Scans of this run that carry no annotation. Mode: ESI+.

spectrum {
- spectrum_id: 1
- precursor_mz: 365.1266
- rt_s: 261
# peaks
[79.0521,73];
[83.0473,65];
[99.0447,64];
[105.0301,147];
[145.0959,63];
[149.0576,72];
[165.0882,57];
[197.0077,124];
[209.1159,78];
[215.0181,102];
[285.0573,84];
[363.1667,133];
[363.2022,240];
[365.1276,1000]
}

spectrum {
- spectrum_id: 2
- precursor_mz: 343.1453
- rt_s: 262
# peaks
[105.0311,1000];
[106.0335,91];
[119.0816,30];
[121.0962,47];
[123.0791,43];
[125.0922,51];
[127.1090,76];
[135.0770,35];
[147.1137,32];
[149.0923,43];
[155.1028,47];
[163.0716,933];
[164.0737,107];
[275.1920,31]
}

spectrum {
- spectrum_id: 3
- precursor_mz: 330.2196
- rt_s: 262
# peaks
[105.0306,226];
[125.0556,50];
[127.1091,21];
[149.0560,1000];
[150.0588,65];
[191.0997,21];
[209.1121,128]
}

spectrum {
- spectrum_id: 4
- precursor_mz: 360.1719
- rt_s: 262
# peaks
[105.0307,867];
[106.0328,28];
[107.0835,32];
[121.0972,23];
[123.0767,33];
[137.0934,25];
[149.0522,24];
[157.0953,22];
[163.0710,1000];
[163.1081,33];
[164.0759,110];
[209.1156,36];
[285.0554,26];
[360.1762,27]
}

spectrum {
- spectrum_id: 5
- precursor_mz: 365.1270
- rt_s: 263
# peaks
[95.0845,60];
[105.0300,100];
[107.0369,69];
[121.0997,60];
[133.0973,68];
[149.0540,65];
[149.0920,81];
[215.0193,166];
[243.0936,157];
[279.1475,71];
[285.0580,62];
[363.1671,139];
[363.2068,380];
[365.1264,1000]
}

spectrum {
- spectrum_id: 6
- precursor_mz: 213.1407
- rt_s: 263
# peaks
[77.0379,32];
[91.0524,28];
[95.0470,144];
[105.0318,1000];
[105.0695,26];
[106.0349,70];
[119.0806,35];
[133.0956,22];
[135.1118,38];
[149.0558,329];
[150.0605,46];
[213.1391,34]
}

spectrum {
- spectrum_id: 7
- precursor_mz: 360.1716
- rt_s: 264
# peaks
[81.0673,32];
[99.0412,25];
[105.0308,976];
[106.0345,66];
[123.0793,28];
[133.0975,31];
[137.0570,38];
[149.0561,38];
[163.0715,1000];
[164.0750,114];
[178.9969,27];
[360.1712,22]
}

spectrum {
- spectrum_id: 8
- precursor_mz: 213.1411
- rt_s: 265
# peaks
[77.0365,104];
[78.0418,33];
[91.0540,30];
[93.0681,26];
[95.0478,119];
[95.0832,27];
[105.0316,1000];
[105.0640,32];
[106.0346,104];
[107.0824,32];
[120.0897,24];
[133.0964,34];
[149.0556,451];
[150.0592,44]
}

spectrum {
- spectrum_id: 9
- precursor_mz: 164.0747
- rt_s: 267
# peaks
[77.0375,204];
[95.0470,312];
[96.0490,27];
[105.0320,1000];
[106.0357,80]
}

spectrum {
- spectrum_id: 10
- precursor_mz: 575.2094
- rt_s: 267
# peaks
[261.1032,317];
[262.1054,49];
[337.0961,1000];
[338.0993,203];
[339.1008,24];
[365.1257,45]
}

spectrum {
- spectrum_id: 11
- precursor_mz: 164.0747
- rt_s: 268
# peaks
[77.0374,199];
[95.0470,371];
[105.0320,1000];
[106.0357,82]
}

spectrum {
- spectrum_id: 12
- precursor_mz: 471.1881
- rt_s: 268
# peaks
[133.0609,137];
[137.0555,205];
[147.0777,95];
[161.0551,113];
[162.0629,289];
[163.0706,89];
[229.0794,100];
[233.0718,227];
[235.0691,195];
[261.1037,662];
[267.0936,125];
[277.1142,125];
[309.1398,1000];
[310.1425,207]
}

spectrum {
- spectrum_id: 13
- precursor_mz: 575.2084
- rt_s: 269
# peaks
[233.0723,26];
[261.1024,338];
[262.1069,72];
[335.1736,31];
[337.0959,1000];
[338.0983,209];
[339.1018,27];
[365.1266,266];
[366.1314,50]
}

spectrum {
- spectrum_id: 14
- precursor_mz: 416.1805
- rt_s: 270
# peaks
[89.0569,74];
[99.0413,58];
[105.0303,167];
[123.0774,41];
[137.0918,51];
[149.0556,1000];
[150.0582,73];
[155.1017,46];
[163.1100,44];
[165.0869,48];
[193.0839,54];
[197.0059,42];
[215.0168,50];
[233.0917,93]
}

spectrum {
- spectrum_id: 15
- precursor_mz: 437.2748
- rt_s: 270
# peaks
[105.0313,39];
[149.0558,48];
[163.0724,38];
[197.0065,28];
[215.0191,30];
[227.1213,31];
[285.0597,33];
[321.1539,31];
[334.0812,39];
[419.2640,54];
[434.2463,46];
[435.2262,325];
[435.2591,439];
[437.2762,1000]
}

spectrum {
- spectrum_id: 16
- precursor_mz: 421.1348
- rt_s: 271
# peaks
[105.0296,143];
[125.0921,78];
[149.0543,175];
[155.1052,86];
[162.9740,67];
[167.0995,51];
[178.9966,51];
[180.9885,151];
[197.0064,73];
[261.1044,75];
[313.0934,80];
[335.1812,63];
[419.2270,485];
[421.1361,1000]
}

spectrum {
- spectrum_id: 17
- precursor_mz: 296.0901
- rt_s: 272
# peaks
[95.0467,99];
[95.0849,81];
[105.0312,781];
[107.0823,77];
[135.1125,84];
[149.0573,252];
[160.9858,145];
[163.0723,271];
[178.9980,429];
[197.0067,609];
[211.0220,116];
[215.0166,1000];
[216.0210,88];
[233.0257,93]
}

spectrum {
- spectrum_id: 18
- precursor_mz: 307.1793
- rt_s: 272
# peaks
[91.0525,75];
[105.0312,337];
[107.0826,104];
[109.0988,93];
[135.0763,84];
[149.0143,76];
[149.0553,101];
[197.0077,144];
[211.0124,90];
[215.0161,195];
[229.0215,121];
[290.2055,95];
[305.1665,74];
[307.1794,1000]
}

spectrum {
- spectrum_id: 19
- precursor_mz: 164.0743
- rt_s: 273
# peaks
[77.0373,221];
[95.0465,332];
[96.0497,27];
[105.0321,1000];
[106.0355,79]
}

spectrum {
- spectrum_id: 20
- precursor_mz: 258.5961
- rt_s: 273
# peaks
[95.0467,52];
[105.0309,1000];
[106.0348,88];
[160.9869,75];
[163.0706,325];
[164.0739,53];
[178.9963,211];
[197.0066,402];
[198.0094,44];
[211.0224,54];
[215.0166,618];
[216.0196,48];
[229.0328,32];
[233.0248,38]
}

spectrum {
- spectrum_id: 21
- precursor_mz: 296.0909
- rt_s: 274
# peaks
[95.0476,103];
[105.0309,1000];
[106.0345,95];
[109.0620,65];
[125.0583,58];
[133.0958,56];
[149.0555,302];
[160.9877,74];
[163.0705,301];
[178.9978,244];
[197.0065,545];
[215.0172,830];
[216.0203,64];
[285.0571,82]
}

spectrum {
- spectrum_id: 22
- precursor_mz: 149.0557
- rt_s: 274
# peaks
[77.0369,250];
[95.0469,353];
[96.0500,31];
[105.0324,1000];
[106.0358,81];
[149.0553,118]
}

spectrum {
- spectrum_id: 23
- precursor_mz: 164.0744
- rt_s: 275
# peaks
[77.0369,180];
[95.0466,284];
[96.0491,20];
[105.0319,1000];
[106.0362,71]
}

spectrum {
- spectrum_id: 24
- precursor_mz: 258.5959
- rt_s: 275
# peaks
[95.0472,50];
[105.0308,1000];
[106.0338,95];
[151.0248,27];
[160.9858,48];
[163.0706,347];
[164.0752,33];
[178.9971,174];
[197.0064,325];
[198.0099,27];
[215.0161,431];
[216.0238,39];
[229.0316,28];
[233.0268,28]
}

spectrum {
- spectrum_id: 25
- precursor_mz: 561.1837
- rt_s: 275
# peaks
[197.0074,215];
[215.0168,472];
[255.0445,75];
[261.1028,237];
[295.0783,354];
[313.0877,462];
[321.1588,102];
[323.0711,1000];
[323.1412,63];
[323.1736,100];
[324.0752,113];
[337.0932,142];
[341.0810,625];
[342.0845,78]
}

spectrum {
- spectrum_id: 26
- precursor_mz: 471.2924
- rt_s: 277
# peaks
[105.0300,32];
[163.0703,37];
[202.1027,77];
[215.0155,65];
[225.1061,27];
[233.0704,251];
[235.0834,35];
[261.1017,1000];
[262.1052,124];
[313.0862,39];
[331.1743,33];
[371.1997,59];
[397.1711,36];
[471.2892,57]
}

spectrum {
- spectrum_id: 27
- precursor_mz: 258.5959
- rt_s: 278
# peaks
[95.0468,39];
[105.0307,727];
[106.0335,60];
[160.9863,125];
[163.0709,279];
[164.0751,40];
[178.9966,337];
[179.9998,33];
[191.0545,51];
[197.0064,598];
[198.0095,50];
[215.0164,1000];
[216.0200,93];
[233.0272,58]
}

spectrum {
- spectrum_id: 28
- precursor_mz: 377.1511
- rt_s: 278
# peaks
[105.0307,285];
[145.0664,91];
[160.9861,92];
[178.9963,194];
[191.0538,121];
[197.0063,418];
[197.0781,215];
[206.0823,123];
[209.0633,122];
[215.0164,747];
[258.0941,1000];
[277.0664,96];
[295.0767,511];
[313.0869,327]
}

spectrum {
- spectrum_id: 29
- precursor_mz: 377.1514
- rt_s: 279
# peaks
[105.0310,306];
[145.0659,114];
[160.9859,114];
[178.9963,247];
[191.0531,115];
[197.0066,494];
[197.0780,237];
[206.0822,136];
[209.0633,149];
[215.0166,988];
[258.0945,1000];
[277.0676,104];
[295.0773,568];
[313.0859,347]
}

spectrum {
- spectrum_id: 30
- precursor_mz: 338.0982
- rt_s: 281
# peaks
[81.0685,306];
[105.0311,459];
[113.0576,175];
[119.0803,255];
[149.0535,295];
[163.0717,206];
[165.0898,244];
[215.0164,468];
[245.0652,191];
[247.0771,297];
[259.0816,200];
[302.1658,180];
[336.1761,297];
[338.0984,1000]
}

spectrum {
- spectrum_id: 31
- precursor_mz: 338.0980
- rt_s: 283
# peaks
[93.0667,271];
[105.0315,149];
[109.0637,151];
[131.0831,162];
[149.0561,188];
[149.0923,132];
[153.0853,185];
[163.0727,164];
[178.9975,143];
[183.0803,128];
[197.0069,167];
[215.0180,263];
[247.0788,146];
[338.0978,1000]
}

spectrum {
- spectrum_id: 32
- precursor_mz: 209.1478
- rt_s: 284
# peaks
[77.0381,51];
[81.0683,38];
[91.0539,28];
[95.0465,136];
[99.0422,26];
[105.0310,1000];
[105.0674,46];
[106.0338,46];
[109.0614,33];
[119.0808,23];
[123.0764,28];
[130.9991,24];
[133.0988,38];
[149.0556,507]
}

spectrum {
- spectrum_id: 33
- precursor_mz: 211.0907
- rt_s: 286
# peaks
[77.0367,87];
[95.0469,112];
[105.0311,1000];
[105.0688,36];
[106.0323,83];
[133.0981,29];
[135.1126,21];
[149.0563,508];
[151.0684,21];
[167.0544,26];
[169.0717,83];
[193.0694,76]
}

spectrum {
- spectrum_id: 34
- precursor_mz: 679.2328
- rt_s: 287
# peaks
[337.0958,479];
[338.0989,91];
[365.1258,1000];
[366.1290,212];
[367.1314,35];
[367.1962,23]
}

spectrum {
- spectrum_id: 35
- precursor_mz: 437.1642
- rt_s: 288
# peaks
[133.0976,61];
[175.1072,247];
[228.1225,56];
[235.1264,391];
[236.1297,82];
[245.1313,57];
[246.1346,70];
[317.1263,107];
[377.1465,267];
[378.1527,45];
[435.1509,1000];
[435.2194,152];
[435.2613,267];
[437.1645,166]
}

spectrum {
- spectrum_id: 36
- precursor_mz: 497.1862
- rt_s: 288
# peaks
[117.0658,123];
[149.0550,62];
[175.1059,119];
[215.0197,57];
[259.0864,958];
[260.0927,197];
[261.1031,1000];
[262.1066,147];
[285.0567,63];
[317.1273,88];
[377.1474,185];
[437.1677,279];
[438.1700,78];
[497.1853,316]
}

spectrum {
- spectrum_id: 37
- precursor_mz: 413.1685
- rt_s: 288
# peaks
[83.0830,127];
[97.0986,483];
[105.0322,120];
[107.0835,128];
[125.0932,1000];
[135.0775,157];
[149.0564,340];
[153.0856,210];
[171.0968,261];
[175.1043,114];
[189.1076,454];
[227.1208,325];
[259.0865,95];
[261.1012,95]
}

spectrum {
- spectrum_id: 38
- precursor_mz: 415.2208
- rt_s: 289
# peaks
[79.0532,102];
[83.0847,203];
[97.0991,701];
[107.0828,238];
[125.0926,1000];
[126.0943,105];
[135.0766,224];
[149.0544,207];
[153.0868,181];
[171.0959,317];
[189.1085,457];
[227.1213,299];
[261.1003,164];
[415.2207,497]
}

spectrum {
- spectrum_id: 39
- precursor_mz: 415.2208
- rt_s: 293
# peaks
[81.0676,85];
[83.0841,149];
[97.0988,573];
[107.0828,220];
[125.0924,1000];
[126.0940,70];
[135.0762,94];
[153.0869,106];
[171.0967,344];
[189.1071,496];
[227.1208,489];
[228.1234,94];
[397.2086,79];
[415.2192,319]
}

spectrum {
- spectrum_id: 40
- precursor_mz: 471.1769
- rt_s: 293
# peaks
[125.0919,82];
[227.0538,186];
[233.0714,130];
[245.0626,884];
[245.1301,100];
[261.1030,378];
[262.1030,83];
[263.0725,878];
[264.0752,115];
[283.0808,89];
[301.0876,723];
[302.0913,106];
[319.0971,293];
[471.1768,1000]
}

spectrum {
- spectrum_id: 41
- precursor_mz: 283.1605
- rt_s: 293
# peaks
[81.0705,35];
[84.9581,47];
[105.0306,80];
[105.0658,40];
[107.0463,1000];
[108.0452,34];
[121.0616,48];
[133.0610,83];
[133.0968,47];
[147.0771,80];
[189.1214,36];
[197.0026,34];
[215.0145,145];
[245.0628,118]
}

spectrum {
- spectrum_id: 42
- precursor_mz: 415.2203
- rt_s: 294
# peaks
[81.0691,89];
[83.0833,181];
[97.0987,619];
[105.0319,94];
[107.0826,226];
[125.0929,1000];
[126.0948,76];
[135.0764,96];
[153.0864,70];
[171.0961,151];
[189.1056,442];
[227.1214,516];
[263.0712,78];
[415.2175,249]
}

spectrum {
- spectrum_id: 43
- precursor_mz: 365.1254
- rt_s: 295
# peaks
[105.0299,105];
[137.0940,52];
[197.0063,108];
[215.0182,162];
[215.1355,41];
[243.0935,66];
[263.0693,45];
[363.2041,218];
[365.1250,1000]
}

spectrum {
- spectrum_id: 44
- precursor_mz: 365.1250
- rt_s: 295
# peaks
[95.0817,65];
[105.0288,65];
[149.0525,67];
[163.0690,53];
[167.1023,59];
[197.0045,92];
[215.0174,267];
[243.0913,77];
[271.0966,58];
[285.0601,70];
[285.0930,83];
[363.2068,303];
[363.2504,57];
[365.1242,1000]
}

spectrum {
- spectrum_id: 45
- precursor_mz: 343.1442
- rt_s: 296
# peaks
[97.0999,31];
[105.0305,921];
[106.0342,51];
[123.0763,35];
[149.0564,39];
[149.0928,41];
[156.0777,70];
[163.0705,1000];
[163.1061,36];
[164.0737,105];
[193.1154,41];
[211.1253,52];
[285.0885,55];
[293.2005,51]
}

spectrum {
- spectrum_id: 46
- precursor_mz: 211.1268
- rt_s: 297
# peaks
[77.0367,29];
[81.0684,25];
[83.0460,28];
[93.0664,23];
[95.0458,131];
[105.0310,1000];
[106.0355,52];
[149.0553,398];
[150.0602,38]
}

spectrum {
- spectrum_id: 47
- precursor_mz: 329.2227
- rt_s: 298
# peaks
[93.0668,35];
[95.0838,35];
[105.0308,327];
[107.0828,51];
[109.0982,78];
[121.0970,30];
[123.0787,27];
[139.1084,79];
[149.0555,1000];
[151.1080,35];
[155.1039,49];
[157.1184,108];
[193.1198,28];
[293.2035,74]
}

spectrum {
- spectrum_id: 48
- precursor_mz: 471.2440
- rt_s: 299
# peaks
[97.0971,113];
[107.0832,113];
[111.0405,138];
[111.0773,125];
[125.0945,158];
[149.0555,146];
[153.1242,117];
[163.1077,152];
[181.1191,249];
[191.1053,189];
[227.1213,308];
[233.0706,278];
[261.1023,1000];
[471.2417,179]
}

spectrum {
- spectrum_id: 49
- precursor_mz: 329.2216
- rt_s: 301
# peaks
[95.0819,38];
[97.1001,31];
[105.0312,275];
[109.0984,78];
[121.0967,33];
[139.1078,83];
[149.0556,1000];
[150.0585,36];
[151.1077,46];
[155.1017,39];
[157.1181,111];
[173.1145,60];
[193.1179,32];
[293.2025,89]
}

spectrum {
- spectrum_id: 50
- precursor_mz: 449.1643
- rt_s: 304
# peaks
[125.0925,42];
[139.1091,69];
[189.1053,62];
[203.1257,51];
[215.0142,38];
[227.1215,72];
[241.1334,55];
[245.1297,60];
[259.1451,104];
[333.0838,292];
[334.0885,73];
[447.2243,88];
[447.2624,89];
[449.1645,1000]
}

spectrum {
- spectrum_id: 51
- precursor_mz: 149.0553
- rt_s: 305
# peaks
[77.0376,164];
[78.0401,20];
[95.0457,306];
[105.0318,1000];
[106.0323,73];
[149.0557,154]
}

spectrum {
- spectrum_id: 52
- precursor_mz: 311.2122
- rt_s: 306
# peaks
[81.0691,59];
[105.0307,502];
[105.0659,55];
[107.0805,100];
[131.0830,69];
[133.0954,51];
[135.1133,68];
[141.1238,68];
[149.0562,1000];
[149.0927,105];
[161.0903,62];
[177.1211,53];
[179.1030,64];
[215.0159,64]
}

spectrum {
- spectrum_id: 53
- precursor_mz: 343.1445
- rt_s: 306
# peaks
[93.0695,41];
[105.0302,1000];
[106.0341,100];
[107.0442,25];
[107.0804,24];
[121.0609,24];
[127.1086,30];
[135.1097,29];
[149.0549,42];
[163.0706,883];
[164.0734,98];
[226.2090,388];
[227.2111,32];
[263.1953,43]
}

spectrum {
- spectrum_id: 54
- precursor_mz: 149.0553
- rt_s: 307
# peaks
[77.0370,281];
[95.0464,425];
[96.0494,36];
[99.0043,23];
[105.0023,22];
[105.0326,1000];
[106.0349,60];
[149.0550,129]
}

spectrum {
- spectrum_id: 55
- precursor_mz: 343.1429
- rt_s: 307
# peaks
[95.0830,23];
[105.0303,1000];
[106.0337,38];
[109.0984,21];
[149.0556,47];
[163.0701,899];
[163.1062,21];
[164.0736,118];
[226.2097,362];
[263.1930,51]
}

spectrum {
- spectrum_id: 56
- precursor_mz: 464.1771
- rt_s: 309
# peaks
[105.0312,154];
[121.0264,28];
[125.0932,28];
[149.0194,292];
[149.0551,1000];
[150.0234,29];
[150.0587,97];
[193.0788,93];
[227.1178,27];
[233.0705,39];
[241.1354,31];
[381.0816,35];
[429.2350,27];
[461.2456,24]
}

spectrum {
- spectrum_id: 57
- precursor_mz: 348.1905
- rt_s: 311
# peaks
[69.0327,41];
[105.0299,99];
[107.0793,43];
[113.0563,1000];
[114.0611,57];
[121.0243,98];
[149.0555,125];
[150.0586,32];
[165.0509,160];
[178.9978,39];
[197.0058,55];
[215.0160,42];
[247.0802,34]
}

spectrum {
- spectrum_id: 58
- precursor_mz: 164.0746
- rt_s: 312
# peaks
[77.0371,146];
[84.9576,105];
[95.0464,344];
[96.0487,50];
[105.0315,1000]
}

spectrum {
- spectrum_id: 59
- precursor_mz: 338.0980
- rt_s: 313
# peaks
[105.0310,509];
[107.0819,152];
[133.0963,250];
[149.0516,220];
[149.0898,192];
[163.0730,178];
[178.1220,152];
[197.0056,250];
[215.0176,449];
[336.2202,178];
[338.0965,1000]
}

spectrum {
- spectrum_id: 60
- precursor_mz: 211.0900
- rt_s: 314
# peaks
[77.0372,79];
[93.0631,21];
[95.0471,105];
[105.0304,1000];
[106.0335,23];
[149.0550,406];
[150.0569,25]
}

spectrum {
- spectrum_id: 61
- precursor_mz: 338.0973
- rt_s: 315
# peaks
[105.0298,643];
[123.0769,218];
[133.0606,210];
[149.0580,414];
[178.9945,286];
[189.0769,251];
[197.0062,418];
[215.0174,673];
[283.0151,263];
[335.1750,284];
[335.2103,327];
[336.1743,488];
[336.2102,919];
[338.1000,1000]
}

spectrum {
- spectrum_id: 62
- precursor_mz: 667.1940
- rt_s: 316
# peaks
[227.1352,72];
[335.1731,81];
[335.2078,146];
[336.2081,32];
[337.0941,1000];
[338.0982,160];
[353.0886,862];
[353.1864,29];
[353.2169,36];
[354.0919,115];
[489.1954,43];
[549.2128,62];
[609.2299,144];
[610.2382,53]
}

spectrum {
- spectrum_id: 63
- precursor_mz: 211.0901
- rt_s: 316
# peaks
[77.0370,46];
[91.0503,22];
[95.0471,106];
[105.0306,1000];
[106.0335,81];
[149.0559,463];
[197.0067,32]
}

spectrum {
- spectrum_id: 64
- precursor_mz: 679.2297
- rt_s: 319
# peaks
[335.2087,27];
[337.0925,562];
[338.0971,100];
[365.1238,1000];
[366.1266,215];
[367.1331,32];
[385.1783,23]
}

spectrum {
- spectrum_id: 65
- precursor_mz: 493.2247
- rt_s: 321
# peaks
[105.0317,71];
[149.0541,86];
[197.0057,114];
[215.0176,177];
[233.0702,105];
[249.0365,84];
[261.1019,88];
[267.0457,77];
[277.1238,103];
[285.0567,163];
[334.0882,112];
[335.1750,77];
[491.2785,313];
[493.2246,1000]
}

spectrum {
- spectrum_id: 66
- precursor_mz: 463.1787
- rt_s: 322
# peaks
[105.0295,24];
[125.0921,21];
[135.1134,25];
[137.0926,28];
[145.0984,24];
[149.0553,44];
[207.0952,25];
[233.0708,70];
[243.0780,34];
[347.0983,178];
[348.1046,54];
[460.2748,23];
[461.2681,71];
[463.1789,1000]
}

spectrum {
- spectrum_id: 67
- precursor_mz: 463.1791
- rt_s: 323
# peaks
[105.0317,36];
[125.0936,52];
[133.0963,42];
[149.0561,48];
[189.1106,44];
[233.0708,56];
[243.0737,92];
[245.1285,62];
[255.1485,43];
[347.0991,195];
[348.1033,61];
[425.2350,44];
[461.2697,113];
[463.1791,1000]
}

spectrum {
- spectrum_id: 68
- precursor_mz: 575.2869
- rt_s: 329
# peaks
[125.0917,64];
[171.0967,35];
[189.1066,42];
[227.1208,99];
[233.0703,51];
[261.1012,558];
[262.1036,113];
[337.0933,1000];
[338.0957,181];
[339.1048,36];
[365.1243,340];
[366.1270,109];
[387.1913,48];
[573.3127,41]
}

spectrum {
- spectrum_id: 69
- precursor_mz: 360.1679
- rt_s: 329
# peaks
[97.0989,37];
[105.0300,724];
[106.0339,48];
[107.0819,87];
[121.0981,34];
[123.0773,29];
[125.0922,34];
[135.0752,50];
[149.0545,43];
[163.0699,1000];
[164.0749,113];
[165.0813,45];
[193.1137,29];
[215.0132,30]
}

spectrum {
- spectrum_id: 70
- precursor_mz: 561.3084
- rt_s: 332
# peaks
[125.0916,623];
[157.0812,433];
[171.0965,558];
[175.0905,339];
[184.0664,567];
[189.1049,676];
[213.1039,512];
[227.1200,1000];
[355.2013,457];
[371.1964,366];
[373.2080,618];
[387.2235,351];
[401.2074,399];
[543.2962,271]
}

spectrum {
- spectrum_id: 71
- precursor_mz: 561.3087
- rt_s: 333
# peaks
[125.0924,865];
[157.0812,453];
[184.0680,799];
[189.1071,603];
[213.1051,617];
[227.1202,1000];
[355.1968,348];
[369.2135,341];
[371.1969,485];
[373.2090,645];
[387.2254,327];
[401.2057,319];
[543.2953,318];
[559.3054,383]
}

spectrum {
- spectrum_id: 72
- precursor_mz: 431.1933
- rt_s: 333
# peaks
[83.0475,44];
[105.0285,51];
[105.0652,60];
[107.0831,47];
[133.0601,1000];
[134.0644,78];
[149.0533,60];
[151.0702,54];
[197.0066,38];
[215.0143,56];
[267.0465,37];
[303.0790,36];
[429.2210,34];
[429.2692,103]
}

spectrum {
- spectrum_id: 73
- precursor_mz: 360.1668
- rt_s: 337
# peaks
[93.0670,39];
[105.0303,781];
[106.0336,42];
[133.0972,38];
[135.1126,37];
[137.0914,38];
[149.0545,60];
[163.0707,1000];
[164.0742,194];
[197.0090,34];
[215.0137,52];
[217.0725,36];
[264.0811,35];
[285.0520,38]
}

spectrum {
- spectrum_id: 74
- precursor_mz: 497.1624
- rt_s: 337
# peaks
[93.0671,41];
[149.0553,52];
[163.1087,35];
[168.1322,33];
[205.1122,38];
[215.0159,43];
[233.0693,87];
[261.1006,118];
[277.0590,46];
[283.1683,35];
[285.0571,47];
[381.0840,86];
[382.0870,43];
[497.1616,1000]
}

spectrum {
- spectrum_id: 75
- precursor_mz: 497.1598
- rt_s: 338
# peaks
[105.0295,21];
[133.0961,20];
[155.1040,23];
[157.0761,23];
[215.0138,24];
[233.0701,110];
[261.1005,107];
[262.1015,20];
[267.0410,23];
[305.0880,20];
[381.0796,124];
[382.0861,29];
[495.2744,28];
[497.1608,1000]
}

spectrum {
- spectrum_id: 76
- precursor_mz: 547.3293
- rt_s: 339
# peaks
[125.0922,77];
[143.1047,28];
[149.0556,30];
[227.1203,28];
[233.0688,137];
[245.1306,29];
[293.1984,36];
[335.2085,34];
[337.0927,1000];
[338.0978,251];
[339.0980,35];
[369.2194,37];
[387.2266,30];
[545.3250,182]
}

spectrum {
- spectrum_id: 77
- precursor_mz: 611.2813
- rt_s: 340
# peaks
[149.0560,45];
[197.0710,35];
[211.0871,59];
[227.1184,85];
[267.1472,51];
[337.0914,71];
[365.1244,67];
[399.0597,35];
[417.0661,43];
[423.1832,161];
[437.1995,65];
[553.2392,31];
[609.2934,61];
[611.2836,1000]
}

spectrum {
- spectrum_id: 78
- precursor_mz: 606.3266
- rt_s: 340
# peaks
[227.1193,397];
[261.1004,262];
[291.1837,151];
[337.0943,366];
[365.1219,1000];
[366.1291,262];
[371.1669,80];
[383.1938,88];
[397.2058,86];
[399.0677,135];
[401.2043,132];
[553.2769,72];
[603.3628,187];
[604.3671,144]
}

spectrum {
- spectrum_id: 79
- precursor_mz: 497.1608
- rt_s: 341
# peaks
[125.0943,9];
[149.0546,16];
[150.0583,10];
[233.0699,317];
[234.0751,48];
[261.1002,20];
[267.0446,15];
[277.0603,9];
[285.0516,11];
[305.0834,12];
[381.0811,302];
[382.0834,72];
[383.0884,11];
[497.1604,1000]
}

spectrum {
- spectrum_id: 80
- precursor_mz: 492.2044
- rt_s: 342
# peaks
[105.0304,275];
[135.1129,47];
[149.0554,1000];
[150.0573,82];
[163.0695,181];
[193.0792,75];
[233.0692,285];
[277.0591,82];
[285.0528,42];
[303.0211,42];
[334.0862,96];
[381.0798,377];
[489.2635,84];
[490.2610,55]
}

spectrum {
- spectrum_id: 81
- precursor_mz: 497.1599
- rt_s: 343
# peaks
[105.0295,26];
[107.0827,19];
[129.0477,61];
[149.0542,24];
[233.0697,244];
[234.0733,40];
[261.0997,59];
[277.0575,187];
[278.0612,25];
[285.0578,19];
[375.1255,26];
[381.0818,224];
[382.0828,43];
[497.1607,1000]
}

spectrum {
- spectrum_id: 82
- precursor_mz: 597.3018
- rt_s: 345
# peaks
[125.0888,45];
[211.0865,62];
[227.1214,54];
[245.1289,28];
[285.0564,27];
[337.0935,46];
[371.1991,32];
[387.2221,42];
[407.0391,73];
[409.2043,232];
[410.2066,62];
[437.2003,81];
[595.3227,276];
[597.3030,1000]
}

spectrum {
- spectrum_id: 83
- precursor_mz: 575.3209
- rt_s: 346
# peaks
[125.0913,102];
[171.0972,80];
[189.1053,133];
[227.1199,284];
[245.1311,160];
[261.1005,618];
[262.1032,83];
[293.2008,64];
[337.0922,1000];
[338.0956,193];
[365.1243,391];
[366.1248,102];
[387.2236,134];
[399.2262,61]
}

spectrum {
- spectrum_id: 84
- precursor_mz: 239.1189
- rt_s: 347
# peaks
[77.0353,50];
[79.0509,38];
[95.0445,111];
[99.0412,37];
[105.0301,1000];
[106.0327,77];
[163.0703,180];
[215.0129,36]
}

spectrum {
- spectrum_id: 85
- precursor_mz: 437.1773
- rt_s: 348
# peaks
[105.0296,21];
[109.0971,16];
[119.0806,37];
[120.0831,13];
[135.0748,9];
[153.0240,12];
[279.0402,9];
[285.0532,10];
[303.1118,26];
[334.0829,12];
[353.1916,11];
[371.1940,10];
[435.2555,120];
[437.1776,1000]
}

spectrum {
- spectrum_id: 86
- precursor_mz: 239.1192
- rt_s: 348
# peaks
[95.0468,125];
[95.0849,56];
[99.0389,37];
[105.0301,1000];
[106.0326,41];
[121.0246,40];
[143.0513,36];
[163.0678,182];
[185.0968,41];
[197.0049,49]
}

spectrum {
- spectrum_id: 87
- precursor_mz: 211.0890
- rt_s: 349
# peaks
[77.0357,65];
[95.0447,108];
[105.0024,30];
[105.0301,1000];
[106.0323,60];
[149.0539,525];
[150.0564,46]
}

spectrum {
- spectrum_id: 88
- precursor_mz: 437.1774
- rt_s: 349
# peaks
[105.0298,26];
[119.0803,19];
[120.0837,13];
[123.0767,14];
[197.0062,24];
[215.0142,27];
[225.0503,15];
[303.1099,22];
[369.1795,32];
[371.1936,25];
[435.2550,153];
[437.1775,1000]
}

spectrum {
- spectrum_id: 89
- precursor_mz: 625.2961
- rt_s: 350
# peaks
[189.1065,24];
[211.0877,80];
[227.1199,58];
[393.9592,25];
[437.1991,217];
[438.2012,54];
[455.9666,23];
[475.9749,23];
[477.9713,45];
[539.9849,132];
[557.9908,36];
[622.0054,1000];
[623.0090,239];
[625.2964,717]
}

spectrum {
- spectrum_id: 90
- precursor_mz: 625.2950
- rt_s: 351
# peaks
[211.0869,21];
[310.1665,38];
[337.0932,21];
[415.9561,22];
[437.1977,67];
[475.9728,25];
[477.9705,52];
[539.9865,110];
[540.9855,24];
[557.9916,44];
[622.0056,1000];
[623.0079,311];
[625.2955,259]
}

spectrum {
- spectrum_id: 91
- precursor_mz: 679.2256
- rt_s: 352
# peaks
[335.2076,50];
[337.0926,471];
[337.2207,27];
[338.0956,93];
[351.1530,23];
[365.1223,1000];
[365.1798,21];
[366.1256,214];
[367.1287,48];
[369.1598,21];
[381.1191,20];
[385.1739,29];
[677.4142,31]
}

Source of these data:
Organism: Homo sapiens
Instrument: maXis
Preparation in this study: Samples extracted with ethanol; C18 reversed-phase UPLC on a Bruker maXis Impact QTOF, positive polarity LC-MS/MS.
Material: oral cavity swab
Method: C18 RP-UPLC maXis Impact positive mode
Clinical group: healthy late preterm infant
Keywords: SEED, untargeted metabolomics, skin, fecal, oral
